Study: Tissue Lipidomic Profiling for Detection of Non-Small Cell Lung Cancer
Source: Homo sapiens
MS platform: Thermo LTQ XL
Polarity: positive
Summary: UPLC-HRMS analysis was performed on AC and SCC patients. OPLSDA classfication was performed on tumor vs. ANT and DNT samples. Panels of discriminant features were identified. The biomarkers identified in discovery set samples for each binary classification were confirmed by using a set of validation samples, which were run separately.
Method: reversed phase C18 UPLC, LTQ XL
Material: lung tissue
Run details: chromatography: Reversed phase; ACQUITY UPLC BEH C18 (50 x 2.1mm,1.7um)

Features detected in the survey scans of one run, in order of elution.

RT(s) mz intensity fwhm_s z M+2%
436 740.5595 7.2e3 11 1 -
436 704.3155 5.1e3 5 - -
437 706.5129 4.9e4 13 - -
437 1430.0986 2.5e4 8 - -
437 890.5758 2.0e4 16 - -
437 716.0559 1.9e4 11 - -
437 706.4795 1.8e4 6 - -
437 703.7248 1.4e4 15 1 30
437 1432.1217 1.2e4 11 - -
437 1418.1395 9.2e3 6 - -
437 1479.0681 8.9e3 8 1 -
437 703.2644 8.0e3 11 - -
437 752.5594 7.3e3 13 - -
437 1422.1117 7.1e3 6 - -
437 703.3782 7.0e3 5 - -
437 717.0350 6.1e3 11 2 -
437 704.7971 5.1e3 11 - -
437 176.8881 5.1e3 11 - -
437 1476.1039 4.8e3 5 - -
438 156.5708 2.6e4 4 - -
438 1066.8379 1.1e4 11 - -
438 703.3662 1.0e4 16 2 -
438 1419.5991 8.8e3 8 2 -
438 703.3425 8.4e3 9 - -
438 710.5496 6.5e3 13 - -
438 703.2876 6.1e3 8 - -
438 704.1495 5.4e3 6 - -
439 773.5399 3.0e4 15 - -
439 156.6822 2.2e4 5 - -
439 685.5675 1.7e4 14 - -
439 704.4504 1.1e4 6 - -
439 176.2666 8.6e3 13 - -
439 703.8349 8.1e3 15 2 -
439 703.9105 8.1e3 10 3 -
439 703.2524 7.0e3 10 - -
439 704.1345 6.7e3 7 - -
439 703.3028 6.6e3 8 - -
439 1410.1869 6.5e3 8 - -
439 1066.3580 5.1e3 10 - -
440 156.3531 5.5e4 6 - -
